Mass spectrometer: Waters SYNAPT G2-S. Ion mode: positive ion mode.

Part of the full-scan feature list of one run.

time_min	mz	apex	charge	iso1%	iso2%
5.71	182.190	8.8e3	-	-	-
5.96	164.128	1.2e4	-	-	-
6.12	130.160	1.4e4	-	-	-
6.53	251.175	7.2e3	-	-	-
7.09	675.194	8.5e3	-	-	-
9.24	136.931	1.2e4	-	-	-
9.87	381.250	1.2e4	1	25	-
9.88	409.280	7.5e3	-	-	-
9.94	258.279	9.6e3	-	-	-
9.95	715.157	3.0e4	1	44	12
9.95	922.416	7.8e3	1	52	-
9.97	751.229	1.2e6	1	43	11
9.97	731.132	5.1e5	1	39	16
9.97	710.202	2.6e5	1	41	9
9.97	693.176	1.1e5	1	42	10
9.97	738.234	2.0e4	1	53	-
9.97	429.238	1.4e4	1	29	-
9.97	766.263	1.1e4	1	43	-
9.97	1124.813	9.1e3	1	35	-
9.99	338.341	1.6e4	1	28	-
9.99	822.326	1.4e4	1	51	-
9.99	150.112	1.4e4	-	-	-
10.00	457.269	3.2e4	1	29	15
10.02	402.356	2.5e4	1	23	-
10.02	428.371	2.3e4	1	29	-
10.02	485.300	1.1e4	1	28	-
10.04	304.299	3.4e6	1	21	2
10.04	212.237	5.7e4	1	15	-
10.04	346.309	4.1e4	1	26	-
10.04	348.325	3.8e4	1	25	-
10.04	358.366	2.3e4	1	28	-
10.04	326.377	2.1e4	1	25	-
10.04	374.339	8.0e3	-	-	-
10.06	332.330	4.4e6	1	24	3
10.06	240.268	8.0e4	1	17	-
10.06	430.387	3.5e4	1	28	-
10.06	320.293	1.1e4	-	-	-
10.06	276.268	9.8e3	-	-	-
10.06	284.330	8.3e3	-	-	-
10.07	360.361	1.5e6	1	25	3
10.07	1097.232	3.2e4	1	68	33
10.07	268.299	2.9e4	1	20	-
10.07	318.278	9.6e3	1	23	-
10.09	1117.329	7.4e4	1	67	26
10.09	536.162	4.7e4	1	52	37
10.09	1059.276	3.3e4	1	67	24
10.09	1013.663	2.2e4	1	61	38
10.09	1076.302	2.2e4	1	63	27
10.09	585.353	1.3e4	1	39	-
10.09	312.361	1.1e4	-	-	-
10.09	503.104	7.1e3	-	-	-
10.11	388.392	3.1e4	1	29	-
10.11	703.494	9.5e3	-	-	-
10.11	704.505	7.0e3	-	-	-
10.12	610.181	2.5e5	1	56	43
10.12	458.470	1.9e5	1	34	6
10.12	721.503	4.3e4	1	53	17
10.12	663.451	3.1e4	1	47	17
10.12	999.684	2.6e4	1	64	27
10.12	340.392	2.3e4	1	23	-
10.12	677.472	1.0e4	1	54	33
10.12	605.450	9.5e3	1	40	-
10.12	369.363	8.9e3	1	31	-
10.12	701.406	8.6e3	1	45	-
10.12	469.349	8.2e3	1	27	-
10.12	902.277	6.8e3	1	54	-
10.15	355.068	1.9e4	-	-	-
10.15	130.159	1.0e4	-	-	-
10.15	356.069	8.0e3	-	-	-
10.15	593.447	8.0e3	-	-	-
10.15	619.466	7.9e3	-	-	-
10.15	483.365	7.6e3	1	31	-
10.15	285.242	7.4e3	-	-	-
10.17	684.199	5.8e5	1	64	51
10.17	368.423	1.5e5	1	26	4
10.17	486.500	1.3e5	1	36	6
10.17	313.273	3.5e4	1	24	-
10.17	691.487	1.9e4	1	52	22
10.17	339.288	1.4e4	1	24	-
10.17	299.257	1.3e4	-	-	-
10.17	705.127	1.2e4	1	65	58
10.17	734.535	1.2e4	-	-	-
10.17	670.558	1.1e4	1	43	-
10.17	510.309	8.3e3	-	-	-
10.17	815.692	7.1e3	-	-	-
10.19	182.190	3.7e4	1	14	-
10.19	957.673	2.8e4	1	64	35
10.19	705.501	2.6e4	1	57	31
10.19	745.539	1.5e4	1	56	-
10.19	429.086	1.4e4	1	42	27
10.19	731.526	1.3e4	1	55	-
10.19	717.507	1.3e4	1	49	-
10.19	341.016	1.3e4	1	33	22
10.19	411.396	1.2e4	1	38	-
10.19	327.288	1.0e4	-	-	-
10.19	607.465	9.5e3	1	33	-
10.19	425.323	9.1e3	1	36	-
10.19	633.480	7.7e3	-	-	-
10.19	696.576	7.1e3	-	-	-
10.20	514.532	2.7e5	1	39	7
10.20	985.704	2.2e4	1	61	33
10.20	638.567	1.4e4	-	-	-
10.20	684.572	1.4e4	1	52	-
10.20	281.050	1.4e4	-	-	-
10.20	936.745	1.3e4	1	60	31
10.20	612.553	1.2e4	1	43	-
10.20	978.754	1.1e4	-	-	-
10.20	708.608	8.4e3	-	-	-
10.20	591.532	8.2e3	-	-	-
10.20	977.769	8.1e3	-	-	-
10.22	719.518	2.8e4	1	51	-
10.22	733.534	2.1e4	-	-	-
10.22	747.547	1.8e4	1	70	-
10.22	759.556	1.2e4	-	-	-
10.22	712.603	1.2e4	-	-	-
10.22	964.777	1.0e4	1	71	-
10.22	628.547	9.0e3	1	65	-
10.22	760.573	8.9e3	-	-	-
10.22	763.553	8.6e3	1	56	-
10.22	649.476	8.2e3	-	-	-
10.22	664.600	7.4e3	-	-	-
10.24	758.217	5.0e5	1	71	58
10.24	698.589	1.3e4	-	-	-
10.24	779.145	1.2e4	1	79	76
10.24	773.570	9.3e3	-	-	-
10.24	283.262	9.2e3	-	-	-
10.24	341.303	8.6e3	-	-	-
10.26	666.599	5.8e4	1	46	-
10.26	640.584	4.6e4	1	44	-
10.26	692.614	3.4e4	1	50	-
10.26	787.585	1.2e4	-	-	-
10.26	726.618	9.7e3	1	48	-
10.26	775.580	9.4e3	-	-	-
10.27	943.694	2.0e4	1	64	37
10.27	761.566	1.5e4	1	56	-
10.27	677.508	1.2e4	1	45	-
10.27	680.614	1.1e4	-	-	-
10.27	542.563	1.1e4	1	45	-
10.27	740.635	9.6e3	-	-	-
10.27	976.725	9.4e3	-	-	-
10.27	922.765	9.0e3	1	73	-
10.29	832.235	2.4e5	1	78	66
10.29	694.629	5.0e4	1	46	-
10.29	610.574	1.3e4	1	51	-
10.29	656.579	1.3e4	1	46	-
10.29	654.598	1.2e4	1	47	-
10.29	815.614	9.3e3	-	-	-
10.29	853.164	7.5e3	1	80	78
10.31	668.614	7.3e4	1	45	12
10.31	607.562	1.6e4	1	47	-
10.31	971.724	1.2e4	1	62	-
10.31	789.599	8.1e3	1	77	-
10.31	710.623	7.9e3	-	-	-
10.32	638.604	2.2e4	1	46	-
10.32	570.594	1.9e4	1	45	-
10.32	684.608	1.5e4	1	43	-
10.32	682.624	1.0e4	1	51	-
10.32	411.345	6.9e3	-	-	-
10.34	522.594	2.8e4	1	42	-
10.34	759.584	1.2e4	-	-	-
10.34	383.322	1.1e4	-	-	-
10.34	493.495	8.9e3	1	44	-
10.34	724.640	7.7e3	-	-	-
10.36	906.254	1.4e5	1	89	79
10.36	901.684	1.3e4	1	61	41
10.36	750.655	1.3e4	1	69	-
10.36	736.637	8.4e3	1	61	-
10.36	950.797	6.8e3	1	72	-
10.38	696.645	4.4e4	1	43	14
10.38	738.655	2.2e4	1	52	-
10.38	533.526	1.6e4	1	46	-
10.38	712.640	1.6e4	1	48	-
10.38	811.616	9.5e3	1	59	-
10.38	699.592	7.4e3	-	-	-
10.39	764.671	3.1e4	1	54	-
10.39	785.600	1.4e4	1	52	-
10.39	963.723	1.3e4	1	74	-
10.39	507.510	1.2e4	1	43	-
10.39	338.341	1.0e4	-	-	-
10.39	521.526	9.8e3	-	-	-
10.39	649.610	8.7e3	1	47	-
10.39	439.375	8.1e3	-	-	-
10.39	664.623	8.1e3	1	43	-
10.39	824.744	6.8e3	-	-	-
10.41	980.272	8.5e4	1	94	90
10.41	752.671	3.9e4	1	48	-
10.41	799.616	1.9e4	1	61	-
10.41	467.407	1.9e4	1	33	-
10.41	929.715	1.9e4	1	72	41
10.41	773.600	1.8e4	1	50	-
10.41	761.598	1.7e4	1	47	-
10.41	726.656	1.4e4	1	57	-
10.41	880.752	1.3e4	-	-	-
10.41	791.689	1.3e4	-	-	-
10.41	762.595	1.0e4	-	-	-
10.43	550.626	1.5e5	1	41	9
10.43	778.687	4.9e4	1	51	-
10.43	507.438	3.4e4	1	40	-
10.43	787.615	3.1e4	1	55	-
10.43	481.422	3.0e4	1	33	-
10.43	493.422	2.2e4	1	39	-
10.43	775.615	2.1e4	-	-	-
10.43	908.786	2.0e4	1	65	-
10.43	805.705	1.9e4	-	-	-
10.43	825.631	1.2e4	1	53	-
10.43	663.625	9.5e3	-	-	-
10.43	894.747	7.9e3	-	-	-
10.44	792.703	1.0e5	1	51	-
10.44	766.687	7.6e4	1	51	-
10.44	740.672	3.5e4	1	49	15
10.44	813.631	3.4e4	1	59	-
10.44	839.647	2.0e4	1	58	-
10.44	519.438	1.6e4	1	33	-
10.44	561.557	1.1e4	1	43	-
10.44	776.639	9.8e3	-	-	-
10.44	617.511	9.0e3	1	50	-
10.44	917.694	8.5e3	1	58	-
10.44	891.668	7.9e3	1	62	-
10.44	865.663	6.9e3	-	-	-
10.46	495.438	7.2e4	1	36	8
10.46	818.718	6.0e4	1	55	-
10.46	754.687	5.0e4	1	51	15
10.46	801.631	3.8e4	1	55	-
10.46	870.737	3.0e4	1	76	-
10.46	896.761	2.4e4	1	53	-
10.46	533.453	1.8e4	1	39	-
10.46	535.540	1.2e4	1	42	-
10.46	573.485	1.2e4	-	-	-
10.46	957.746	8.8e3	1	86	53
10.49	806.718	1.2e5	1	52	-
10.49	780.703	1.1e5	1	52	-
10.49	521.454	8.9e4	1	36	-
10.49	1054.291	4.9e4	1	104	101
10.49	827.647	3.8e4	1	62	-
10.49	936.817	1.4e4	1	62	28
10.49	859.748	1.0e4	-	-	-
10.49	549.556	7.9e3	-	-	-
10.51	794.718	1.7e5	1	53	-
10.51	535.469	1.1e5	1	37	-
10.51	509.454	1.1e5	1	33	7
10.51	768.702	8.9e4	1	49	14
10.51	815.647	5.6e4	1	55	-
10.51	841.663	5.5e4	1	57	-
10.51	832.734	5.4e4	1	57	-
10.51	547.469	5.2e4	1	39	-
10.51	789.631	3.2e4	-	-	-
10.51	884.751	2.1e4	-	-	-
10.51	853.663	1.8e4	1	58	-
10.51	868.682	1.5e4	-	-	-
10.51	599.500	7.9e3	1	48	-
10.52	820.734	1.7e5	1	55	-
10.52	803.646	3.7e4	-	-	-
10.52	561.485	3.3e4	1	43	-
10.52	1059.278	2.5e4	-	-	-
10.52	563.571	6.9e3	-	-	-
10.54	523.469	1.8e5	1	34	7
10.54	782.718	1.1e5	1	50	13
10.54	846.749	7.8e4	1	59	-
10.54	898.773	3.9e4	1	63	-
10.54	872.764	3.6e4	1	63	-
10.54	601.515	2.2e4	1	44	-
10.56	808.734	1.8e5	1	53	-
10.56	549.485	1.7e5	1	37	-
10.56	834.749	1.3e5	1	55	-
10.56	575.500	6.5e4	1	41	-
10.56	829.663	6.0e4	1	52	-
10.56	860.765	4.3e4	1	58	-
10.56	855.679	4.3e4	1	60	-
10.56	867.679	2.4e4	-	-	-
10.56	919.704	1.3e4	1	57	-
10.56	893.693	1.2e4	1	47	-
10.56	885.738	1.0e4	-	-	-
10.56	441.319	8.8e3	1	38	-
10.56	912.784	7.6e3	1	58	-
10.58	537.485	1.7e5	1	37	7
10.58	796.733	1.3e5	1	48	14
10.58	563.500	9.6e4	1	41	-
10.58	817.661	4.7e4	-	-	-
10.58	900.794	3.0e4	1	57	-
10.58	589.515	1.8e4	1	41	-
10.58	787.634	8.9e3	-	-	-
10.59	926.799	1.0e4	1	57	-
10.59	887.782	7.2e3	-	-	-
10.61	822.749	2.0e5	1	51	-
10.61	848.765	1.4e5	1	56	-
10.61	810.748	1.2e5	1	49	-
10.61	843.678	6.7e4	-	-	-
10.61	874.780	6.0e4	1	57	-
10.61	369.350	2.6e4	1	29	-
10.61	1128.310	2.5e4	1	111	109
10.61	881.694	1.5e4	1	60	-
10.63	551.500	1.8e5	1	37	-
10.63	895.709	2.2e4	-	-	-
10.63	604.534	1.6e4	-	-	-
10.63	801.650	1.1e4	-	-	-
10.64	836.764	1.3e5	1	51	-
10.64	577.516	1.0e5	1	39	-
10.64	869.694	4.9e4	-	-	-
10.64	883.709	2.6e4	-	-	-
10.64	888.795	1.8e4	1	64	-
10.64	921.723	9.7e3	1	70	-
10.64	618.149	6.9e3	-	-	-
10.66	565.515	7.1e4	1	39	9
10.66	862.780	6.4e4	1	60	-
10.66	857.694	5.0e4	-	-	-
10.66	831.676	4.3e4	-	-	-
10.66	930.842	9.2e3	-	-	-
10.66	909.725	7.8e3	-	-	-
10.68	824.763	1.0e5	1	47	14
10.68	876.795	6.9e4	1	57	-
10.68	579.530	4.1e4	-	-	-
10.68	603.531	3.8e4	-	-	-
10.68	896.714	1.2e4	-	-	-
10.70	850.779	1.0e5	1	51	-
10.70	902.811	3.9e4	1	60	-
10.70	591.531	2.4e4	1	42	-
10.70	819.667	8.3e3	-	-	-
10.71	838.778	5.3e4	-	-	-
10.71	845.691	4.3e4	-	-	-
10.71	864.794	4.2e4	-	-	-
10.73	871.708	4.3e4	1	55	-
10.73	897.724	2.8e4	1	65	-
10.75	890.810	2.0e4	1	54	-
10.75	923.740	1.6e4	1	55	-
10.76	859.706	2.6e4	-	-	-
10.76	839.783	2.4e4	1	33	-
10.76	865.799	2.1e4	-	-	-
10.76	605.545	2.0e4	1	43	-
10.76	580.534	1.6e4	1	26	-
10.76	268.299	8.7e3	-	-	-
10.78	885.724	2.1e4	-	-	-
10.78	593.546	1.1e4	-	-	-
10.80	878.809	3.5e4	1	48	-
10.80	904.825	2.3e4	1	57	-
10.80	911.739	9.3e3	1	70	-
10.83	906.841	1.5e4	-	-	-
10.83	866.807	1.5e4	-	-	-
10.83	925.753	1.0e4	1	55	-
10.84	852.792	3.3e4	1	47	-
10.84	873.721	2.0e4	-	-	-
10.84	900.763	9.3e3	-	-	-
10.86	887.737	9.3e3	-	-	-
10.88	899.738	1.8e4	-	-	-
10.90	892.825	1.3e4	1	52	-
10.90	932.857	1.2e4	1	57	-
10.91	918.842	7.9e3	1	62	-
10.93	913.754	7.3e3	-	-	-
11.00	880.824	1.2e4	1	52	-
11.05	927.770	8.8e3	-	-	-
11.08	907.845	8.7e3	-	-	-
11.14	920.857	9.0e3	1	58	34
11.14	901.754	8.9e3	-	-	-
11.16	934.872	1.1e4	-	-	-
11.27	908.855	7.1e3	1	58	-
